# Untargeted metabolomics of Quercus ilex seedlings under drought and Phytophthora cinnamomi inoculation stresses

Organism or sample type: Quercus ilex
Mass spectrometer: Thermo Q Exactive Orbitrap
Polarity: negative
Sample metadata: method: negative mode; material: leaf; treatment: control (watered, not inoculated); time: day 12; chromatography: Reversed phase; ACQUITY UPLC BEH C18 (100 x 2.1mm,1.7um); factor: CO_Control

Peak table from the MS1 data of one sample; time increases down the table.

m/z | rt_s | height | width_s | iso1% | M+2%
186.0771 | 112 | 1.2e6 | 23 | 11 | -
78.9590 | 112 | 4.8e6 | 2 | - | -
735.0536 | 112 | 1.6e6 | 17 | 64 | -
89.0244 | 113 | 1.5e6 | 6 | - | -
112.9816 | 113 | 2.1e6 | 4 | - | -
391.0306 | 113 | 2.8e6 | 13 | 40 | -
686.0652 | 114 | 5.8e6 | 17 | 69 | -
783.0685 | 114 | 3.6e6 | 13 | - | -
142.9750 | 115 | 1.6e6 | 2 | - | -
784.0722 | 115 | 1.3e6 | 14 | - | -
113.9888 | 116 | 6.4e6 | 12 | - | -
78.9590 | 116 | 5.2e6 | 5 | - | -
405.0938 | 117 | 8.0e5 | 11 | 19 | -
112.9818 | 117 | 2.7e6 | 11 | - | -
116.9069 | 117 | 9.3e5 | 6 | - | -
118.9040 | 117 | 8.6e5 | 6 | - | -
78.9590 | 120 | 5.3e6 | 3 | - | -
142.9750 | 120 | 1.7e6 | 4 | - | -
647.2039 | 120 | 3.4e6 | 11 | 29 | -
112.9821 | 121 | 2.3e6 | 1 | - | -
91.0036 | 122 | 7.5e6 | 10 | - | -
142.9750 | 122 | 1.9e6 | 4 | - | -
78.9590 | 122 | 4.9e6 | 4 | - | -
112.9822 | 122 | 2.2e6 | 2 | - | -
89.0244 | 122 | 1.4e6 | 16 | - | -
147.0662 | 123 | 1.2e6 | 11 | - | -
78.9590 | 124 | 5.1e6 | 4 | - | -
421.1352 | 125 | 1.8e6 | 17 | 21 | -
96.9601 | 126 | 2.1e6 | 2 | - | -
265.0928 | 126 | 1.9e6 | 11 | - | -
532.0492 | 128 | 2.9e6 | 13 | - | -
113.9888 | 129 | 6.8e6 | 33 | - | -
78.9590 | 129 | 5.2e6 | 3 | - | -
112.9817 | 129 | 2.8e6 | 9 | - | -
142.9750 | 129 | 1.8e6 | 6 | - | -
532.5509 | 130 | 1.6e6 | 13 | 38 | -
347.0982 | 131 | 3.1e6 | 11 | 17 | -
142.9750 | 131 | 1.7e6 | 5 | - | -
91.0036 | 131 | 7.5e6 | 69 | - | -
112.9817 | 133 | 2.4e6 | 5 | - | -
297.1189 | 133 | 2.1e6 | 11 | 13 | -
278.0281 | 133 | 9.6e5 | 9 | - | -
78.9590 | 133 | 4.9e6 | 4 | - | -
167.0349 | 133 | 1.6e6 | 13 | - | -
633.0732 | 133 | 1.1e6 | 7 | 29 | -
515.0165 | 134 | 1.1e6 | 7 | 49 | -
465.0204 | 134 | 8.6e5 | 5 | 46 | -
933.0640 | 135 | 1.8e6 | 6 | 50 | 19
477.0193 | 135 | 1.5e6 | 5 | 18 | -
147.0662 | 136 | 1.6e6 | 8 | - | -
405.0939 | 136 | 1.1e6 | 8 | 18 | -
142.9750 | 137 | 1.6e6 | 3 | - | -
205.0353 | 137 | 1.7e6 | 14 | - | -
164.0353 | 137 | 1.5e6 | 9 | - | -
309.1190 | 137 | 1.2e6 | 14 | - | -
317.0512 | 137 | 8.1e5 | 7 | 17 | -
96.9601 | 138 | 1.9e6 | 4 | - | -
142.9750 | 138 | 1.6e6 | 3 | - | -
78.9590 | 138 | 4.9e6 | 8 | - | -
645.1883 | 141 | 8.0e5 | 7 | 26 | -
325.1069 | 142 | 1.3e6 | 6 | - | -
536.0700 | 142 | 4.8e6 | 8 | 57 | -
391.0306 | 143 | 5.2e6 | 6 | 40 | -
142.9749 | 143 | 1.5e6 | 2 | - | -
881.0457 | 143 | 1.4e6 | 6 | 45 | 12
117.0556 | 143 | 2.1e6 | 8 | - | -
401.1088 | 143 | 8.4e5 | 7 | 17 | -
78.9590 | 145 | 4.3e6 | 1 | - | -
451.1458 | 145 | 1.1e6 | 8 | 23 | -
387.0833 | 147 | 1.1e6 | 7 | 21 | -
78.9590 | 147 | 4.3e6 | 8 | - | -
111.0088 | 148 | 9.4e5 | 15 | - | -
381.1302 | 149 | 1.6e6 | 6 | 24 | -
441.0441 | 150 | 3.4e6 | 6 | 15 | 4
112.9817 | 150 | 2.2e6 | 7 | - | -
457.0600 | 150 | 9.1e5 | 7 | - | -
96.9601 | 151 | 1.8e6 | 7 | - | -
865.1985 | 152 | 4.8e6 | 6 | 48 | 16
532.0492 | 152 | 2.6e6 | 5 | 51 | -
576.0532 | 154 | 3.9e6 | 4 | 53 | -
538.0557 | 154 | 2.3e6 | 4 | 51 | -
526.0568 | 154 | 1.1e6 | 5 | 63 | -
587.0441 | 154 | 9.9e5 | 5 | 57 | -
576.5236 | 154 | 9.7e5 | 5 | 71 | -
153.0193 | 155 | 4.4e6 | 39 | - | -
299.0407 | 155 | 3.0e6 | 7 | - | -
228.0513 | 158 | 1.7e6 | 7 | 10 | -
112.9819 | 158 | 2.0e6 | 6 | - | -
341.0430 | 160 | 3.8e6 | 6 | 16 | 33
373.0538 | 160 | 2.7e6 | 6 | 17 | -
611.1404 | 160 | 1.9e6 | 4 | 29 | 8
423.0021 | 160 | 1.3e6 | 6 | 23 | -
368.0619 | 160 | 8.7e5 | 5 | - | -
419.0595 | 160 | 7.4e6 | 6 | 20 | 4
303.0509 | 160 | 5.0e6 | 8 | 17 | 10
131.0349 | 160 | 1.5e6 | 8 | - | -
301.0563 | 161 | 2.4e6 | 6 | 16 | -
377.1086 | 161 | 8.1e5 | 6 | 26 | -
473.1068 | 162 | 2.8e6 | 6 | 18 | 4
385.1351 | 162 | 1.0e6 | 6 | 19 | -
489.1226 | 162 | 9.6e5 | 4 | 23 | -
309.1190 | 162 | 2.2e6 | 13 | 14 | -
401.1087 | 163 | 7.9e5 | 8 | 17 | -
112.9816 | 164 | 2.2e6 | 6 | - | -
591.1144 | 165 | 1.3e6 | 14 | 43 | -
691.1070 | 165 | 2.9e6 | 14 | 35 | 9
261.0073 | 166 | 1.9e6 | 19 | 12 | -
390.1040 | 166 | 1.1e6 | 7 | 16 | -
295.1032 | 167 | 6.8e6 | 10 | 13 | 2
142.9750 | 167 | 1.5e6 | 23 | - | -
173.0818 | 167 | 2.6e6 | 11 | - | -
680.1013 | 167 | 1.9e6 | 10 | 74 | -
393.0804 | 167 | 1.2e6 | 7 | - | -
279.1084 | 169 | 2.2e6 | 15 | - | -
112.9818 | 169 | 2.2e6 | 8 | - | -
112.9819 | 170 | 2.5e6 | 8 | - | -
112.9816 | 170 | 2.2e6 | 6 | - | -
142.9750 | 170 | 1.6e6 | 3 | - | -
585.0586 | 170 | 9.5e5 | 6 | 63 | -
113.9887 | 171 | 6.5e6 | 29 | - | -
78.9590 | 171 | 5.2e6 | 18 | - | -
96.9601 | 171 | 2.1e6 | 6 | - | -
315.0721 | 173 | 1.3e6 | 13 | - | -
78.9590 | 175 | 5.1e6 | 4 | - | -
198.9363 | 176 | 2.3e6 | 153 | - | -
78.9590 | 177 | 5.0e6 | 2 | - | -
423.0336 | 177 | 2.6e6 | 19 | 18 | -
439.0492 | 177 | 2.3e6 | 11 | 19 | 4
112.9822 | 177 | 2.1e6 | 2 | - | -
314.9052 | 177 | 9.6e5 | 20 | - | -
112.9818 | 180 | 2.5e6 | 7 | - | -
78.9590 | 180 | 5.4e6 | 2 | - | -
112.9818 | 180 | 2.3e6 | 4 | - | -
113.9887 | 181 | 6.3e6 | 4 | - | -
216.9283 | 181 | 3.9e6 | 26 | - | -
142.9750 | 181 | 1.9e6 | 28 | - | -
232.9443 | 181 | 1.1e6 | 33 | - | -
117.0556 | 183 | 8.9e5 | 10 | - | -
134.8946 | 183 | 8.6e5 | 26 | - | -
112.9822 | 186 | 2.3e6 | 4 | - | -
503.1175 | 186 | 2.1e6 | 12 | 19 | -
147.0662 | 186 | 3.6e6 | 10 | 7 | -
78.9590 | 186 | 4.4e6 | 2 | - | -
405.1400 | 187 | 8.4e5 | 13 | 24 | -
113.9887 | 187 | 6.4e6 | 5 | - | -
96.9601 | 189 | 1.6e6 | 2 | - | -
593.1299 | 189 | 2.8e6 | 10 | 37 | 10
112.9822 | 190 | 2.2e6 | 3 | - | -
174.9560 | 190 | 1.8e6 | 99 | - | -
113.9887 | 190 | 6.9e6 | 7 | - | -
78.9590 | 190 | 4.3e6 | 2 | - | -
112.9814 | 190 | 2.5e6 | 7 | - | -
112.9813 | 192 | 2.2e6 | 4 | - | -
423.0336 | 192 | 1.9e6 | 5 | 18 | -
591.1565 | 194 | 2.5e6 | 4 | 32 | 6
633.0731 | 194 | 3.8e6 | 4 | 32 | 9
316.0327 | 194 | 1.9e6 | 4 | 36 | -
746.0941 | 195 | 6.3e6 | 3 | 79 | -
423.0601 | 195 | 1.1e6 | 3 | 18 | -
795.0828 | 195 | 9.2e5 | 3 | 73 | -
198.0771 | 195 | 3.9e6 | 5 | 10 | -
112.9819 | 195 | 2.7e6 | 6 | - | -
112.9817 | 195 | 2.4e6 | 5 | - | -
156.0666 | 195 | 2.0e6 | 11 | 11 | -
154.0590 | 196 | 1.1e6 | 8 | - | -
309.1190 | 197 | 6.0e6 | 4 | 14 | 2
735.0540 | 197 | 1.1e6 | 2 | 46 | -
680.1015 | 197 | 3.6e6 | 3 | 76 | -
609.1251 | 197 | 1.0e6 | 5 | 36 | -
528.0361 | 198 | 1.2e6 | 3 | 52 | -
550.0311 | 198 | 1.9e6 | 3 | 56 | -
364.1246 | 199 | 9.6e5 | 9 | - | -
782.0605 | 199 | 1.8e6 | 3 | 73 | -
672.1040 | 199 | 1.3e6 | 3 | 63 | -
377.1085 | 200 | 9.9e5 | 8 | 20 | -
783.5695 | 200 | 1.3e6 | 3 | - | -
331.1033 | 200 | 1.2e6 | 4 | 16 | -
363.1296 | 200 | 9.5e5 | 4 | - | -
318.0980 | 200 | 1.3e6 | 3 | 18 | -
610.0598 | 201 | 3.7e6 | 2 | 64 | -
112.9888 | 201 | 1.4e6 | 20 | - | -
754.0915 | 201 | 8.9e5 | 4 | 94 | -
91.0036 | 202 | 7.0e6 | 24 | - | -
112.9819 | 202 | 2.6e6 | 4 | - | -
112.9818 | 202 | 2.3e6 | 5 | - | -
611.0673 | 202 | 4.9e6 | 3 | 53 | -
323.1345 | 202 | 3.8e6 | 7 | 15 | 7
671.0966 | 202 | 2.5e6 | 2 | 69 | -
218.1032 | 203 | 2.3e6 | 5 | 13 | -
881.0460 | 203 | 1.2e6 | 3 | 40 | 13
487.1094 | 203 | 4.4e6 | 2 | 22 | 5
483.0780 | 203 | 1.5e6 | 4 | 31 | -
393.1766 | 203 | 1.3e6 | 5 | 22 | -
830.0970 | 203 | 1.1e6 | 4 | 89 | -
399.1507 | 203 | 8.8e5 | 8 | 21 | -
897.1883 | 203 | 8.0e5 | 3 | 41 | 22
117.0556 | 204 | 3.1e6 | 4 | - | -
329.0877 | 204 | 8.6e5 | 7 | - | -
335.1346 | 204 | 3.3e6 | 3 | 16 | -
466.9892 | 204 | 1.1e6 | 4 | 23 | -
